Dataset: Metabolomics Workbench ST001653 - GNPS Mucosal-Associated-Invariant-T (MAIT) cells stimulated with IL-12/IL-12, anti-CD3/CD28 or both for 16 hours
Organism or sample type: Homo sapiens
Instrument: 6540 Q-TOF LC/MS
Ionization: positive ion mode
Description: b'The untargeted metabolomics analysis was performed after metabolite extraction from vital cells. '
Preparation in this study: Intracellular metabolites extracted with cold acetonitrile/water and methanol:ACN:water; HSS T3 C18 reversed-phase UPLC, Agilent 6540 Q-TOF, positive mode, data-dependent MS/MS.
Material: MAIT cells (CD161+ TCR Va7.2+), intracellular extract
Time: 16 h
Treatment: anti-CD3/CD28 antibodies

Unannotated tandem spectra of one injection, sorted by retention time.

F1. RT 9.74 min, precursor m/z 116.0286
	peak 111.1713 / 4
	peak 94.6735 / 20
	peak 60.9873 / 37
	peak 60.6316 / 10
	peak 60.0776 / 7
	peak 60.0451 / 100

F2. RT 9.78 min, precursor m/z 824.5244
	peak 824.5224 / 100
	peak 818.4256 / 17
	peak 815.5908 / 15
	peak 806.6399 / 7
	peak 796.5234 / 6
	peak 784.4823 / 2
	peak 784.0344 / 2
	peak 784.0057 / 6
	peak 783.8978 / 4
	peak 781.7017 / 8
	peak 755.6213 / 2
	peak 755.4152 / 5
	peak 745.5535 / 3
	peak 742.3126 / 9
	peak 724.5004 / 14
	peak 701.7391 / 3
	peak 681.6173 / 8
	peak 617.4879 / 3
	peak 540.7891 / 2
	peak 512.2520 / 6
	peak 485.2779 / 9
	peak 454.0945 / 3
	peak 441.1166 / 7
	peak 360.9987 / 2
	peak 257.7093 / 2
	peak 190.0608 / 3
	peak 83.0979 / 5
	peak 80.9465 / 17

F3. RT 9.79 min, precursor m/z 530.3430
	peak 530.3402 / 100
	peak 516.9219 / 34
	peak 504.3925 / 19
	peak 489.1023 / 8
	peak 476.7885 / 11
	peak 468.8071 / 39
	peak 468.3481 / 42
	peak 467.6556 / 28
	peak 465.2158 / 25
	peak 458.0191 / 10
	peak 453.3250 / 60
	peak 451.3178 / 26
	peak 450.3009 / 21
	peak 442.9194 / 12
	peak 441.3252 / 16
	peak 429.8343 / 33
	peak 382.0326 / 11
	peak 361.8494 / 17
	peak 328.2039 / 46
	peak 321.2147 / 36
	peak 297.9484 / 26
	peak 257.9231 / 9
	peak 232.8564 / 21
	peak 194.2083 / 11
	peak 183.1586 / 37
	peak 170.1519 / 29
	peak 108.9484 / 28
	peak 84.0796 / 45

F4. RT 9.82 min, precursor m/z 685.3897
	peak 685.3905 / 100
	peak 678.0000 / 1
	peak 677.9340 / 11
	peak 669.7768 / 2
	peak 669.7036 / 11
	peak 669.1846 / 1
	peak 641.7195 / 2
	peak 639.6987 / 11
	peak 639.4631 / 2
	peak 638.8605 / 4
	peak 637.0483 / 1
	peak 633.0517 / 3
	peak 609.6713 / 4
	peak 587.2475 / 8
	peak 567.3600 / 2
	peak 511.1022 / 1
	peak 485.3716 / 1
	peak 485.2837 / 21
	peak 482.8502 / 7
	peak 477.0582 / 1
	peak 477.0113 / 3
	peak 476.9500 / 22
	peak 357.0173 / 1
	peak 356.9955 / 2
	peak 311.2708 / 1
	peak 311.1916 / 18
	peak 284.1830 / 12
	peak 276.1705 / 4

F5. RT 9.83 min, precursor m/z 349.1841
	peak 349.1826 / 100
	peak 302.1965 / 1
	peak 293.8545 / 3
	peak 284.7816 / 1
	peak 284.6931 / 10
	peak 269.8346 / 2
	peak 260.0397 / 1
	peak 260.0067 / 4
	peak 258.1661 / 4
	peak 249.1081 / 6
	peak 246.1324 / 1
	peak 245.1510 / 4
	peak 236.2291 / 1
	peak 220.8637 / 5
	peak 202.1066 / 5
	peak 194.0900 / 1
	peak 162.0760 / 3
	peak 141.1115 / 2
	peak 136.0167 / 1
	peak 126.0512 / 2
	peak 123.1151 / 2
	peak 114.0914 / 1
	peak 90.9789 / 2
	peak 84.0803 / 6
	peak 81.1088 / 1
	peak 81.0687 / 13

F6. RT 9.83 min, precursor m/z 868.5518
	peak 868.5497 / 100
	peak 859.2784 / 3
	peak 859.2138 / 3
	peak 859.0530 / 6
	peak 855.7418 / 5
	peak 854.7820 / 4
	peak 854.7061 / 4
	peak 853.7966 / 3
	peak 849.3892 / 17
	peak 844.3877 / 15
	peak 839.5164 / 25
	peak 819.2576 / 22
	peak 807.6370 / 3
	peak 807.4220 / 12
	peak 794.5528 / 4
	peak 781.3482 / 14
	peak 778.7024 / 2
	peak 778.6630 / 7
	peak 768.6954 / 21
	peak 735.6008 / 6
	peak 685.3995 / 4
	peak 670.5284 / 3
	peak 670.4321 / 34
	peak 667.9728 / 5
	peak 567.3588 / 9
	peak 226.9502 / 8
	peak 202.1074 / 9
	peak 106.9566 / 3

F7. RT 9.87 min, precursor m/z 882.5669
	peak 882.5659 / 100
	peak 873.5196 / 3
	peak 872.8308 / 3
	peak 871.5267 / 3
	peak 870.7578 / 1
	peak 870.3681 / 1
	peak 870.0475 / 1
	peak 862.0125 / 1
	peak 856.3840 / 2
	peak 855.2186 / 2
	peak 846.3749 / 1
	peak 841.4719 / 2
	peak 839.8925 / 3
	peak 838.0703 / 4
	peak 830.2906 / 1
	peak 828.4165 / 4
	peak 827.7611 / 4
	peak 795.9861 / 1
	peak 784.5521 / 1
	peak 639.7001 / 2
	peak 581.3794 / 1
	peak 499.2895 / 2
	peak 467.3516 / 2
	peak 300.2070 / 1
	peak 216.1516 / 1
	peak 216.1237 / 3
	peak 184.1724 / 6
	peak 84.0807 / 3

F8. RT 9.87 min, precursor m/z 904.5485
	peak 904.5482 / 100
	peak 897.5134 / 12
	peak 893.6958 / 8
	peak 891.8104 / 10
	peak 891.3903 / 10
	peak 891.1959 / 9
	peak 889.3515 / 15
	peak 888.8051 / 3
	peak 882.5374 / 12
	peak 879.2882 / 2
	peak 876.1927 / 6
	peak 874.6777 / 10
	peak 870.6790 / 10
	peak 862.3868 / 10
	peak 853.5447 / 13
	peak 849.8740 / 6
	peak 837.3217 / 3
	peak 834.5851 / 8
	peak 825.7505 / 5
	peak 817.5659 / 3
	peak 781.5909 / 2
	peak 750.5127 / 3
	peak 642.1956 / 3
	peak 581.3777 / 6
	peak 428.0413 / 4
	peak 275.8586 / 4
	peak 184.1685 / 18
	peak 96.9223 / 6

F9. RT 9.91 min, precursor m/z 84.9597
	peak 69.3957 / 24
	peak 69.0339 / 13
	peak 63.3363 / 18
	peak 61.9610 / 6
	peak 61.9277 / 100

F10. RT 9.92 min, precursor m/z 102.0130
	peak 72.9362 / 42
	peak 63.0058 / 8
	peak 62.9824 / 93
	peak 61.0632 / 11
	peak 61.0107 / 6
	peak 60.9848 / 100

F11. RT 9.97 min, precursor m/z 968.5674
	peak 968.5659 / 100
	peak 964.6635 / 2
	peak 962.8275 / 1
	peak 952.6022 / 8
	peak 951.6560 / 10
	peak 951.5152 / 3
	peak 923.6284 / 6
	peak 922.6964 / 3
	peak 895.9141 / 4
	peak 885.5931 / 4
	peak 876.8111 / 13
	peak 870.5623 / 3
	peak 866.4396 / 4
	peak 842.1500 / 5
	peak 815.3824 / 1
	peak 787.7899 / 8
	peak 769.4610 / 5
	peak 639.3788 / 2
	peak 639.3086 / 11
	peak 576.5790 / 1
	peak 567.3617 / 3
	peak 469.3787 / 2
	peak 332.3929 / 1
	peak 305.7135 / 1
	peak 266.8786 / 3
	peak 123.1161 / 13
	peak 92.0685 / 1
	peak 92.0555 / 3

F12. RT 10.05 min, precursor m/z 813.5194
	peak 813.5179 / 100
	peak 798.4070 / 11
	peak 782.7314 / 2
	peak 780.5018 / 5
	peak 776.3778 / 10
	peak 776.3396 / 10
	peak 772.6586 / 2
	peak 769.6154 / 1
	peak 768.6656 / 11
	peak 752.9711 / 2
	peak 750.5191 / 4
	peak 744.9913 / 3
	peak 670.7979 / 3
	peak 635.6541 / 7
	peak 610.8339 / 2
	peak 585.6786 / 3
	peak 585.4270 / 2
	peak 585.3732 / 11
	peak 525.8463 / 3
	peak 500.0995 / 3
	peak 453.3342 / 9
	peak 450.1460 / 1
	peak 381.2511 / 4
	peak 291.9394 / 1
	peak 255.7750 / 2
	peak 170.1524 / 21
	peak 165.1500 / 11
	peak 112.0732 / 11

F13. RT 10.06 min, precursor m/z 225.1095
	peak 202.1026 / 9
	peak 170.1050 / 7
	peak 170.0765 / 49
	peak 164.1681 / 8
	peak 154.1681 / 10
	peak 153.0397 / 6
	peak 152.9853 / 81
	peak 152.1214 / 6
	peak 152.1085 / 8
	peak 152.0690 / 88
	peak 145.1036 / 4
	peak 145.0456 / 100
	peak 133.1517 / 4
	peak 133.0996 / 70
	peak 125.0181 / 49
	peak 98.9621 / 40
	peak 85.0646 / 57
	peak 84.9589 / 29
	peak 70.1047 / 5
	peak 70.0657 / 90

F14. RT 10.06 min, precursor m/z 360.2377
	peak 360.2382 / 55
	peak 305.8849 / 41
	peak 305.1564 / 71
	peak 289.0983 / 18
	peak 284.1855 / 31
	peak 278.8625 / 15
	peak 273.1449 / 41
	peak 267.8473 / 52
	peak 260.1495 / 43
	peak 247.0586 / 31
	peak 234.1753 / 29
	peak 227.1385 / 100
	peak 213.0766 / 33
	peak 209.1251 / 40
	peak 206.1454 / 49
	peak 202.1083 / 56
	peak 198.9562 / 47
	peak 170.0827 / 25
	peak 159.0623 / 17
	peak 146.1151 / 20
	peak 145.0495 / 86
	peak 143.0934 / 78
	peak 124.1212 / 48
	peak 123.1162 / 69
	peak 106.0848 / 16
	peak 102.0900 / 69
	peak 80.0564 / 51
	peak 63.0643 / 71

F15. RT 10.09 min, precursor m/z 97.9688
	peak 81.7873 / 46
	peak 80.9991 / 8
	peak 80.9729 / 100
	peak 79.5143 / 12
	peak 61.0109 / 25

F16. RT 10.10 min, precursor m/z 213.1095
	peak 173.8724 / 17
	peak 168.0603 / 31
	peak 140.9169 / 41
	peak 134.9438 / 33
	peak 127.0371 / 4
	peak 126.9709 / 100
	peak 125.0942 / 33
	peak 99.0408 / 19
	peak 96.9591 / 11
	peak 96.9279 / 15
	peak 86.0956 / 8
	peak 84.9575 / 20
	peak 72.9377 / 75

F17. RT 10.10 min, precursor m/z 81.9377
	peak 72.9367 / 100

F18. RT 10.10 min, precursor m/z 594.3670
	peak 594.3651 / 92
	peak 590.3417 / 12
	peak 589.3521 / 15
	peak 585.3751 / 18
	peak 582.3751 / 28
	peak 567.4352 / 16
	peak 562.2603 / 22
	peak 561.9153 / 11
	peak 528.8411 / 91
	peak 528.3448 / 48
	peak 517.9283 / 11
	peak 517.8640 / 100
	peak 487.3093 / 47
	peak 458.0852 / 40
	peak 445.2525 / 23
	peak 402.7338 / 18
	peak 376.4635 / 12
	peak 376.2654 / 88
	peak 306.1618 / 33
	peak 298.1992 / 45
	peak 285.1756 / 87
	peak 216.1205 / 30
	peak 209.8042 / 19
	peak 184.1681 / 80
	peak 166.1872 / 96
	peak 166.1568 / 77
	peak 84.0787 / 57
	peak 84.0417 / 24

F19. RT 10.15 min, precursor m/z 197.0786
	peak 182.1806 / 11
	peak 181.1150 / 20
	peak 161.9786 / 21
	peak 147.1382 / 5
	peak 146.0934 / 4
	peak 144.0836 / 28
	peak 142.1604 / 24
	peak 138.9731 / 35
	peak 138.0972 / 18
	peak 137.1337 / 25
	peak 123.0415 / 41
	peak 114.9821 / 34
	peak 109.1013 / 35
	peak 97.0031 / 6
	peak 96.9616 / 100
	peak 87.9589 / 12
	peak 86.9449 / 54
	peak 81.0689 / 21
	peak 80.0476 / 19

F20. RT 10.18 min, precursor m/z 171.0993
	peak 161.0240 / 34
	peak 145.0450 / 20
	peak 131.9259 / 21
	peak 131.0494 / 17
	peak 125.0156 / 5
	peak 124.9656 / 61
	peak 120.9974 / 4
	peak 120.9819 / 7
	peak 120.9529 / 48
	peak 102.0106 / 9
	peak 99.0347 / 7
	peak 98.9375 / 31
	peak 98.0951 / 25
	peak 97.9691 / 35
	peak 96.9607 / 82
	peak 89.0850 / 6
	peak 85.9864 / 7
	peak 85.9451 / 98
	peak 82.0716 / 31
	peak 73.9427 / 17
	peak 72.9676 / 5
	peak 72.9381 / 57
	peak 71.0515 / 22
	peak 69.0684 / 46
	peak 67.0546 / 100

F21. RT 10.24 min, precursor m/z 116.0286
	peak 90.9880 / 38
	peak 88.0133 / 100
	peak 76.9498 / 4
	peak 76.9281 / 45
	peak 75.0045 / 9
	peak 72.9876 / 95
	peak 70.0639 / 36
	peak 61.0088 / 7
	peak 60.9856 / 86
	peak 60.0431 / 5

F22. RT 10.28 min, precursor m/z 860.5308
	peak 860.5260 / 100
	peak 858.3428 / 2
	peak 854.5556 / 17
	peak 853.5449 / 2
	peak 853.4244 / 22
	peak 845.0624 / 14
	peak 843.5312 / 2
	peak 843.5048 / 2
	peak 841.0083 / 2
	peak 828.2225 / 12
	peak 826.5491 / 3
	peak 817.9632 / 3
	peak 815.4883 / 7
	peak 809.5172 / 3
	peak 809.4189 / 3
	peak 808.8848 / 2
	peak 792.6677 / 4
	peak 768.7396 / 11
	peak 728.6627 / 2
	peak 705.1254 / 3
	peak 567.3600 / 8
	peak 551.0304 / 3
	peak 539.9215 / 3
	peak 405.3610 / 2
	peak 328.2127 / 10
	peak 325.2059 / 14
	peak 231.0976 / 17
	peak 123.1186 / 19

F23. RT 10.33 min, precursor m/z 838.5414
	peak 838.5416 / 100
	peak 835.0960 / 12
	peak 834.9258 / 2
	peak 834.5645 / 17
	peak 832.2691 / 7
	peak 831.4137 / 7
	peak 829.2271 / 17
	peak 824.2186 / 1
	peak 820.3253 / 2
	peak 820.2788 / 7
	peak 819.4479 / 5
	peak 812.8763 / 1
	peak 811.8190 / 2
	peak 802.0396 / 3
	peak 793.9842 / 6
	peak 758.7577 / 3
	peak 741.0090 / 2
	peak 737.3389 / 2
	peak 722.7830 / 1
	peak 673.2602 / 4
	peak 624.4201 / 7
	peak 562.2368 / 8
	peak 450.3380 / 2
	peak 423.3255 / 4
	peak 326.2049 / 2
	peak 197.7979 / 3
	peak 146.0491 / 4
	peak 84.0825 / 10

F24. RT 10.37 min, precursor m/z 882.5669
	peak 882.5628 / 100
	peak 864.6291 / 2
	peak 838.9632 / 3
	peak 837.9940 / 1
	peak 837.5216 / 12
	peak 823.0751 / 2
	peak 822.9402 / 32
	peak 821.5514 / 7
	peak 819.8435 / 4
	peak 817.3408 / 3
	peak 816.5505 / 3
	peak 808.6923 / 3
	peak 799.8210 / 2
	peak 781.1729 / 3
	peak 780.7197 / 3
	peak 776.3475 / 2
	peak 748.7872 / 8
	peak 704.7339 / 4
	peak 576.0696 / 9
	peak 548.8293 / 11
	peak 504.9157 / 4
	peak 501.4698 / 2
	peak 353.9538 / 4
	peak 226.9473 / 22
	peak 167.8343 / 3
	peak 149.1581 / 2
	peak 136.9474 / 4
	peak 122.9244 / 17

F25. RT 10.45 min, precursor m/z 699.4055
	peak 699.4069 / 100
	peak 671.5085 / 3
	peak 669.9260 / 1
	peak 658.7977 / 1
	peak 652.9006 / 1
	peak 645.8876 / 2
	peak 633.8732 / 1
	peak 632.9050 / 4
	peak 629.0961 / 3
	peak 628.8969 / 4
	peak 601.3832 / 1
	peak 567.3591 / 1
	peak 500.2980 / 1
	peak 499.3038 / 2
	peak 485.2805 / 1
	peak 454.3058 / 2
	peak 324.2162 / 1
	peak 300.2087 / 1
	peak 299.2026 / 1
	peak 298.2004 / 5
	peak 284.1817 / 7
	peak 242.1395 / 1
	peak 217.1238 / 2
	peak 216.1224 / 14
	peak 202.1054 / 5
	peak 159.0666 / 1
	peak 124.0408 / 1
	peak 102.0907 / 4

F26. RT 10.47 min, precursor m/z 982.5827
	peak 982.5854 / 100
	peak 979.1218 / 2
	peak 974.3778 / 5
	peak 969.5659 / 3
	peak 956.9101 / 12
	peak 956.3074 / 3
	peak 938.1274 / 5
	peak 937.7108 / 5
	peak 937.6394 / 1
	peak 932.0409 / 2
	peak 910.5006 / 2
	peak 910.4481 / 6
	peak 900.2062 / 1
	peak 900.1481 / 7
	peak 896.0690 / 12
	peak 893.0684 / 8
	peak 890.6526 / 3
	peak 889.9368 / 2
	peak 882.5703 / 2
	peak 874.5388 / 3
	peak 852.3428 / 2
	peak 798.6675 / 6
	peak 637.4040 / 2
	peak 433.9617 / 2
	peak 284.1801 / 5
	peak 249.1084 / 5
	peak 123.9389 / 5
	peak 91.9629 / 3

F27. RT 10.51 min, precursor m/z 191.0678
	peak 169.0427 / 4
	peak 122.9691 / 100
	peak 110.9924 / 20
	peak 105.9610 / 21
	peak 103.0957 / 5
	peak 81.0679 / 16
	peak 72.9363 / 26

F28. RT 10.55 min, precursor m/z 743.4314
	peak 743.4284 / 100
	peak 728.7791 / 3
	peak 716.6688 / 4
	peak 709.3550 / 3
	peak 704.6672 / 7
	peak 655.7476 / 6
	peak 645.3702 / 4
	peak 643.8387 / 5
	peak 621.7064 / 4
	peak 599.5022 / 7
	peak 598.1932 / 3
	peak 581.3690 / 4
	peak 499.2948 / 3
	peak 473.8327 / 2
	peak 469.8007 / 8
	peak 410.9948 / 8
	peak 369.2655 / 4
	peak 307.1751 / 6
	peak 288.9190 / 4
	peak 217.1236 / 5
	peak 216.9259 / 6
	peak 216.1208 / 20
	peak 169.1403 / 6
	peak 166.1579 / 13
	peak 123.1136 / 10
	peak 99.0400 / 6
	peak 95.0865 / 7
	peak 86.0935 / 4

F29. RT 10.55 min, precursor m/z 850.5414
	peak 850.5403 / 100
	peak 846.1210 / 2
	peak 836.5620 / 14
	peak 806.4935 / 7
	peak 801.9256 / 3
	peak 789.8242 / 3
	peak 783.8970 / 5
	peak 774.7832 / 2
	peak 767.9698 / 5
	peak 767.1791 / 4
	peak 764.3233 / 3
	peak 759.1315 / 5
	peak 756.2831 / 2
	peak 746.6308 / 2
	peak 737.7433 / 4
	peak 714.0235 / 5
	peak 700.0167 / 2
	peak 670.7364 / 2
	peak 647.9485 / 2
	peak 588.9865 / 3
	peak 518.1909 / 8
	peak 485.2770 / 2
	peak 468.7057 / 2
	peak 421.7560 / 6
	peak 309.1233 / 3
	peak 288.9182 / 3
	peak 202.1068 / 3
	peak 145.9590 / 2

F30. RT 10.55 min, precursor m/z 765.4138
	peak 765.4119 / 100
	peak 762.5487 / 4
	peak 748.8553 / 5
	peak 747.7858 / 2
	peak 736.9705 / 2
	peak 731.9754 / 5
	peak 727.6833 / 2
	peak 725.0223 / 3
	peak 675.8783 / 2
	peak 656.4009 / 8
	peak 650.8169 / 2
	peak 650.7901 / 4
	peak 612.3896 / 4
	peak 607.5009 / 3
	peak 575.8312 / 4
	peak 493.6977 / 2
	peak 418.0699 / 8
	peak 410.0510 / 2
	peak 410.0150 / 9
	peak 298.2001 / 39
	peak 215.1407 / 3
	peak 187.0296 / 4
	peak 161.0188 / 5
	peak 123.1139 / 9
	peak 84.0782 / 11
	peak 80.9469 / 5
